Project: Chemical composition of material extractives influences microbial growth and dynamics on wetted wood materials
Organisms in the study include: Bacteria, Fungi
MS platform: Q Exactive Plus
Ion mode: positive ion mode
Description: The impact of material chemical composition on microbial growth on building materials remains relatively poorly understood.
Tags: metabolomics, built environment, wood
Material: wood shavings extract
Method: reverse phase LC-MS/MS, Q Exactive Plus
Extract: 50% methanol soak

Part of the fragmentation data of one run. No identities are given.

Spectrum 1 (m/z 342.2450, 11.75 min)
x 75.0260, rel 100
x 301.1404, rel 33
x 117.0726, rel 11
x 247.2243, rel 7
x 137.0427, rel 7
x 265.3157, rel 6
x 311.1358, rel 6
x 324.3251, rel 6
x 83.8673, rel 5
x 114.0915, rel 5
x 74.9464, rel 5
x 120.0917, rel 5

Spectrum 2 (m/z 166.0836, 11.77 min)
x 73.0647, rel 100
x 59.0491, rel 39
x 142.9664, rel 37
x 166.0836, rel 34
x 147.0434, rel 13
x 111.0204, rel 13
x 124.9558, rel 12
x 149.0598, rel 12
x 107.0851, rel 10
x 124.0866, rel 8
x 148.0477, rel 7
x 125.9640, rel 7
x 83.0961, rel 7

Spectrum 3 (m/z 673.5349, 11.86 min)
x 75.0260, rel 100
x 117.0729, rel 32
x 286.2194, rel 21
x 328.2657, rel 10
x 304.2302, rel 9
x 93.0366, rel 6

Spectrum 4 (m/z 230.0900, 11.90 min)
x 175.0387, rel 100
x 230.0889, rel 75
x 211.0754, rel 4

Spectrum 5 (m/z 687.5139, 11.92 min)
x 75.0260, rel 100
x 117.0730, rel 27
x 286.2188, rel 15
x 328.2677, rel 7
x 558.2061, rel 5
x 650.9657, rel 4
x 93.0365, rel 4
x 630.4169, rel 4
x 185.1406, rel 4

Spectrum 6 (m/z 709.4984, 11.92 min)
x 75.0260, rel 100
x 286.2190, rel 72
x 304.2295, rel 43
x 117.0728, rel 42
x 287.2213, rel 19
x 328.2668, rel 17
x 93.0367, rel 4
x 329.2694, rel 3
x 305.2319, rel 3
x 76.0255, rel 3

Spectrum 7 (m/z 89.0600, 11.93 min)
x 70.0651, rel 100
x 72.0443, rel 62
x 72.0806, rel 58
x 61.0285, rel 45

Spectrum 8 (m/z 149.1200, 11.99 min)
x 73.0648, rel 100
x 59.0494, rel 67
x 121.0286, rel 6
x 131.0489, rel 5
x 105.0327, rel 4

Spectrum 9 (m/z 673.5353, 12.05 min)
x 75.0260, rel 100
x 117.0728, rel 28
x 286.2191, rel 19
x 304.2302, rel 9
x 328.2648, rel 8
x 93.0365, rel 6
x 89.0415, rel 3

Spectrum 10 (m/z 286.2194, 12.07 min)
x 151.0389, rel 100
x 245.0808, rel 29
x 75.0259, rel 13
x 223.9220, rel 7
x 230.8144, rel 7
x 161.8729, rel 6
x 237.8534, rel 6
x 77.1111, rel 5

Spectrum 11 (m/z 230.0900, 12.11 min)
x 175.0387, rel 100
x 230.0889, rel 75
x 211.0748, rel 4

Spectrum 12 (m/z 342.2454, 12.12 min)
x 75.0261, rel 100
x 301.1415, rel 48
x 117.0727, rel 26
x 93.0365, rel 11
x 302.1440, rel 8
x 256.2066, rel 7
x 79.9687, rel 6
x 241.2280, rel 6
x 95.0847, rel 6
x 79.9845, rel 6
x 85.9641, rel 5
x 82.0355, rel 5

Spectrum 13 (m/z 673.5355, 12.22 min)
x 75.0260, rel 100
x 117.0728, rel 31
x 286.2191, rel 19
x 304.2297, rel 10
x 328.2660, rel 8
x 93.0365, rel 7
x 89.0416, rel 3

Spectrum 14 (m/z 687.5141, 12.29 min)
x 75.0260, rel 100
x 117.0727, rel 39
x 286.2192, rel 12
x 226.1803, rel 5
x 93.0362, rel 4
x 328.2646, rel 4
x 344.0104, rel 3
x 254.7442, rel 3

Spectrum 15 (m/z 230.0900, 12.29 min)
x 175.0388, rel 100
x 230.0891, rel 47

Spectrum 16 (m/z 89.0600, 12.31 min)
x 70.0651, rel 100
x 72.0441, rel 77
x 72.0804, rel 67
x 61.0287, rel 51
x 62.0377, rel 37

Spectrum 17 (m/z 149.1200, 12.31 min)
x 73.0647, rel 100
x 59.0493, rel 65
x 121.0285, rel 17
x 105.0332, rel 6
x 91.9586, rel 5
x 131.0484, rel 4

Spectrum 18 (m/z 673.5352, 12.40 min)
x 75.0260, rel 100
x 117.0729, rel 31
x 286.2190, rel 22
x 328.2646, rel 10
x 304.2297, rel 9
x 93.0367, rel 6

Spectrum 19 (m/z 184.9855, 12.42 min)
x 167.0996, rel 100
x 143.0633, rel 48
x 75.0260, rel 23
x 69.0447, rel 20
x 169.0787, rel 11

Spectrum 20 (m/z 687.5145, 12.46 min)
x 75.0260, rel 100
x 117.0728, rel 33
x 286.2197, rel 12
x 304.2290, rel 4
x 93.0363, rel 4
x 328.2679, rel 4
x 226.1796, rel 4

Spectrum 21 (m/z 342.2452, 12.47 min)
x 75.0260, rel 100
x 301.1395, rel 40
x 117.0729, rel 21
x 93.0367, rel 10
x 89.0411, rel 6
x 206.0502, rel 5
x 256.2071, rel 5
x 107.8712, rel 5
x 140.9031, rel 5
x 76.0114, rel 5
x 95.9998, rel 4
x 95.0320, rel 4
x 52.9112, rel 3

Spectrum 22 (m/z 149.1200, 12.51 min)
x 73.0647, rel 100
x 59.0494, rel 51
x 121.0286, rel 4
x 70.8957, rel 3
x 79.9215, rel 3

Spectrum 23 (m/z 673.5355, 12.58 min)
x 75.0260, rel 100
x 117.0729, rel 32
x 286.2191, rel 20
x 304.2296, rel 8
x 328.2659, rel 8
x 93.0365, rel 7

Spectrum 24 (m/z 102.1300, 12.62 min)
x 102.1275, rel 100
x 59.0604, rel 12
x 74.0962, rel 11
x 58.0653, rel 4

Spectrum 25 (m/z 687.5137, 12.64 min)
x 75.0260, rel 100
x 117.0729, rel 37
x 286.2187, rel 14
x 328.2660, rel 11
x 304.2304, rel 9
x 226.1802, rel 9
x 93.0362, rel 7
x 256.2083, rel 3

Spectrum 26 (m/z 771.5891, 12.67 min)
x 360.2372, rel 100
x 149.0449, rel 52
x 328.2669, rel 17
x 361.2399, rel 7
x 75.0259, rel 6
x 167.0556, rel 6
x 739.4883, rel 4
x 156.9829, rel 3
x 93.1147, rel 3

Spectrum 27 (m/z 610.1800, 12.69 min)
x 73.0467, rel 100
x 221.0840, rel 89
x 355.0689, rel 83
x 285.0091, rel 70
x 281.0506, rel 45
x 149.0447, rel 43
x 268.9778, rel 33
x 299.0609, rel 22
x 239.0945, rel 20
x 356.0695, rel 11
x 91.0572, rel 10
x 400.9841, rel 8
x 344.9757, rel 8
x 286.0096, rel 7
x 222.0848, rel 6
x 225.0422, rel 6
x 266.9983, rel 5
x 167.0554, rel 5

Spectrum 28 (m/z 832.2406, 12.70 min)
x 221.0840, rel 100
x 355.0695, rel 70
x 281.0506, rel 61
x 73.0467, rel 52
x 149.0444, rel 47
x 285.0101, rel 28
x 299.0609, rel 25
x 239.0961, rel 11
x 341.0192, rel 10
x 225.0439, rel 9
x 359.0277, rel 9
x 179.8291, rel 6
x 91.0572, rel 6

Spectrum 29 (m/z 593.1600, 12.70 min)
x 73.0467, rel 100
x 285.0093, rel 76
x 221.0837, rel 41
x 355.0688, rel 34
x 268.9778, rel 31
x 281.0508, rel 26
x 149.0444, rel 18
x 299.0607, rel 13
x 91.0573, rel 9
x 239.0955, rel 8
x 356.0722, rel 3

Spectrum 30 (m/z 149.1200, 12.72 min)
x 73.0647, rel 100
x 59.0493, rel 52
x 105.9061, rel 5

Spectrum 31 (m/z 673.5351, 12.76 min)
x 75.0259, rel 100
x 117.0728, rel 30
x 286.2186, rel 20
x 328.2656, rel 10
x 304.2292, rel 9
x 93.0364, rel 6

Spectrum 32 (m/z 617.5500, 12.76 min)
x 359.0655, rel 100
x 360.0663, rel 32
x 289.0058, rel 30
x 288.0070, rel 25
x 358.0674, rel 25
x 357.0676, rel 24
x 145.8468, rel 20
x 463.8258, rel 20
x 555.0925, rel 20
x 292.1473, rel 19
x 99.9959, rel 17
x 368.9905, rel 17
x 128.0264, rel 16
x 85.9796, rel 15

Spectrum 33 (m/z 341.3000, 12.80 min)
x 75.0259, rel 100
x 301.1396, rel 65
x 117.0728, rel 25
x 226.1793, rel 11
x 256.2086, rel 11
x 341.3039, rel 9
x 300.1973, rel 6
x 93.0366, rel 6
x 78.0514, rel 5

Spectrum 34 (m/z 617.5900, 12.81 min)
x 359.0648, rel 100
x 358.0661, rel 40
x 360.0654, rel 39
x 223.0807, rel 34
x 289.0047, rel 27
x 357.0658, rel 27
x 284.0496, rel 27
x 288.0070, rel 24
x 361.0652, rel 24
x 287.0066, rel 24
x 532.5476, rel 23
x 224.0827, rel 23

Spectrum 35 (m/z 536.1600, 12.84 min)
x 281.0505, rel 100
x 149.0447, rel 69
x 299.0610, rel 51
x 73.0468, rel 17
x 221.0842, rel 14
x 344.9752, rel 12
x 223.0630, rel 5
x 167.0552, rel 5
x 341.0159, rel 5
x 326.9656, rel 4
x 282.0505, rel 4
x 300.0638, rel 3

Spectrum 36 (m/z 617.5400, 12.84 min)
x 359.0641, rel 100
x 360.0650, rel 86
x 358.0652, rel 69
x 287.0077, rel 62
x 223.0815, rel 34
x 289.0053, rel 33
x 357.0670, rel 29
x 288.0059, rel 27
x 285.0462, rel 18
x 219.7768, rel 18
x 261.0072, rel 16
x 151.0418, rel 16
x 221.0841, rel 15

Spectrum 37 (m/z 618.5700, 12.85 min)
x 361.0579, rel 100
x 468.8638, rel 74
x 185.9939, rel 69

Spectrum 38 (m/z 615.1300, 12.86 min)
x 357.0665, rel 100
x 615.1385, rel 98
x 359.0648, rel 74
x 358.0671, rel 71
x 287.0065, rel 62
x 223.0810, rel 40
x 221.0841, rel 30
x 283.0485, rel 29
x 356.0689, rel 28
x 288.0067, rel 27
x 285.0097, rel 26
x 286.0093, rel 23
x 289.0045, rel 23
x 149.0447, rel 21
x 222.0845, rel 21
x 301.0586, rel 21
x 270.9744, rel 18
x 360.0653, rel 18

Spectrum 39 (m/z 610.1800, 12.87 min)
x 73.0467, rel 100
x 221.0839, rel 87
x 355.0687, rel 77
x 285.0090, rel 60
x 281.0505, rel 42
x 149.0446, rel 41
x 268.9778, rel 32
x 299.0608, rel 20
x 239.0944, rel 15
x 356.0696, rel 13
x 266.9982, rel 13
x 222.0850, rel 8
x 400.9834, rel 8
x 286.0093, rel 7
x 344.9755, rel 6
x 282.0514, rel 5
x 91.0573, rel 4
x 326.9638, rel 4

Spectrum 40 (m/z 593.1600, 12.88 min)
x 73.0467, rel 100
x 285.0090, rel 62
x 221.0841, rel 35
x 268.9778, rel 30
x 355.0687, rel 27
x 281.0505, rel 22
x 149.0446, rel 18
x 299.0631, rel 12
x 91.0572, rel 10
x 239.0941, rel 8
x 286.0099, rel 6
x 356.0689, rel 4
x 344.9757, rel 4
x 266.9983, rel 3
x 269.9793, rel 3

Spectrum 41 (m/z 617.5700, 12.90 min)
x 359.0652, rel 100
x 360.0655, rel 80
x 358.0659, rel 47
x 289.0033, rel 45
x 357.0686, rel 33
x 361.0659, rel 27
x 288.0085, rel 27
x 391.1627, rel 25
x 224.0810, rel 24
x 284.0486, rel 23
x 320.2306, rel 23
x 243.0944, rel 23
x 115.0329, rel 21
x 367.1227, rel 20
x 283.0466, rel 20
x 223.0836, rel 19
x 136.9743, rel 18

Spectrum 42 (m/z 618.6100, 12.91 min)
x 267.8105, rel 100
x 613.1283, rel 97
x 266.0243, rel 97
x 149.1773, rel 84

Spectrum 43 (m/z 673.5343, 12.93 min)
x 75.0260, rel 100
x 117.0729, rel 32
x 286.2195, rel 20
x 328.2654, rel 8
x 304.2296, rel 8
x 93.0364, rel 6
x 89.0415, rel 3

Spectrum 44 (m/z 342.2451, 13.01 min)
x 75.0260, rel 100
x 301.1407, rel 31
x 117.0725, rel 15
x 93.0368, rel 6
x 301.2662, rel 4
x 81.0698, rel 4
x 211.1083, rel 4
x 67.0884, rel 3

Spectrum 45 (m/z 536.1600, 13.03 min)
x 281.0508, rel 100
x 149.0448, rel 50
x 299.0614, rel 45
x 73.0466, rel 20
x 221.0847, rel 14
x 344.9761, rel 6
x 326.9655, rel 6
x 415.0319, rel 5
x 300.0588, rel 4
x 223.0648, rel 4
x 341.0179, rel 4
x 390.7394, rel 4
x 167.0550, rel 4
x 433.8908, rel 4
x 227.1385, rel 4

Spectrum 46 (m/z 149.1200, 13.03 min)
x 73.0648, rel 100
x 59.0492, rel 56
x 121.0283, rel 19
x 90.9618, rel 8

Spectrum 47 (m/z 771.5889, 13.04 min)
x 360.2366, rel 100
x 149.0447, rel 53
x 361.2408, rel 11
x 766.6876, rel 8
x 564.2399, rel 8
x 160.1696, rel 8
x 335.1525, rel 8
x 232.0032, rel 8
x 328.2645, rel 8
x 182.9471, rel 7
x 164.8252, rel 7
x 64.0645, rel 6
x 64.0062, rel 6

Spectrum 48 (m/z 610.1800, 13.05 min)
x 73.0467, rel 100
x 221.0841, rel 88
x 355.0690, rel 82
x 285.0092, rel 71
x 149.0447, rel 45
x 281.0507, rel 45
x 268.9779, rel 34
x 299.0609, rel 23
x 239.0946, rel 18
x 356.0694, rel 13
x 91.0573, rel 10
x 400.9837, rel 8
x 286.0101, rel 7
x 222.0848, rel 7
x 344.9758, rel 6
x 266.9983, rel 5
x 167.0552, rel 5
x 225.0422, rel 5

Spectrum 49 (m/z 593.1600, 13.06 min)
x 73.0467, rel 100
x 285.0092, rel 63
x 221.0838, rel 36
x 355.0682, rel 35
x 268.9769, rel 29
x 281.0513, rel 24
x 149.0448, rel 18
x 356.0709, rel 7
x 91.0573, rel 6
x 299.0620, rel 5
x 239.0945, rel 4
x 286.0092, rel 4
x 287.3094, rel 4
x 455.4566, rel 4
x 524.3395, rel 4
x 285.2407, rel 4
x 530.9377, rel 4
x 161.9323, rel 3

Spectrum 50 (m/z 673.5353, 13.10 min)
x 75.0260, rel 100
x 117.0729, rel 35
x 286.2191, rel 19
x 328.2656, rel 10
x 304.2306, rel 9
x 93.0366, rel 7

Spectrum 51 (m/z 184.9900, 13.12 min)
x 167.0996, rel 100
x 143.0634, rel 56
x 75.0260, rel 23
x 69.0447, rel 16
x 169.0793, rel 9

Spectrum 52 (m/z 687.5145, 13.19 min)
x 75.0260, rel 100
x 117.0729, rel 34
x 286.2194, rel 11
x 226.1802, rel 9
x 304.2291, rel 5
x 328.2663, rel 4
x 300.1981, rel 4
x 93.0366, rel 4
x 342.2459, rel 3
x 391.0541, rel 3

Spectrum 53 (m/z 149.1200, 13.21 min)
x 73.0646, rel 100
x 59.0493, rel 49
x 58.0763, rel 3

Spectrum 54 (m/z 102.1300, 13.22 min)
x 102.1275, rel 100
x 59.0603, rel 17
x 74.0962, rel 7
x 62.0653, rel 3

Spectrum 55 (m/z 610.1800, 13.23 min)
x 73.0467, rel 100
x 221.0840, rel 89
x 355.0689, rel 82
x 285.0093, rel 70
x 149.0447, rel 40
x 281.0504, rel 40
x 268.9778, rel 37
x 299.0606, rel 20
x 239.0949, rel 19
x 356.0692, rel 9
x 344.9758, rel 9
x 91.0571, rel 8
x 400.9852, rel 8
x 167.0550, rel 7
x 286.0102, rel 7
x 222.0843, rel 3
x 225.0419, rel 3

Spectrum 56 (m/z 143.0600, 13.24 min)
x 143.0630, rel 100
x 69.0446, rel 41
x 75.0259, rel 10
x 90.1180, rel 7
x 91.1002, rel 7

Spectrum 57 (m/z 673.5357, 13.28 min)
x 75.0260, rel 100
x 117.0728, rel 29
x 286.2192, rel 19
x 304.2299, rel 11
x 328.2660, rel 8
x 93.0366, rel 7
x 89.0415, rel 4

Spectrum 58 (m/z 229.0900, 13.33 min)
x 101.9642, rel 100
x 162.1369, rel 87
x 111.1301, rel 73
x 155.1573, rel 67
x 190.9652, rel 64
x 64.0039, rel 57

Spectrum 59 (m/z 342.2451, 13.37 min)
x 75.0259, rel 100
x 301.1397, rel 45
x 117.0727, rel 12
x 185.7822, rel 7
x 131.9523, rel 7
x 81.0737, rel 7
x 51.9576, rel 6

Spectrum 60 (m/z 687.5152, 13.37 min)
x 75.0261, rel 100
x 117.0729, rel 38
x 286.2203, rel 15
x 304.2302, rel 4
x 226.1802, rel 4
x 328.2663, rel 4
x 183.1749, rel 4
x 93.0365, rel 3
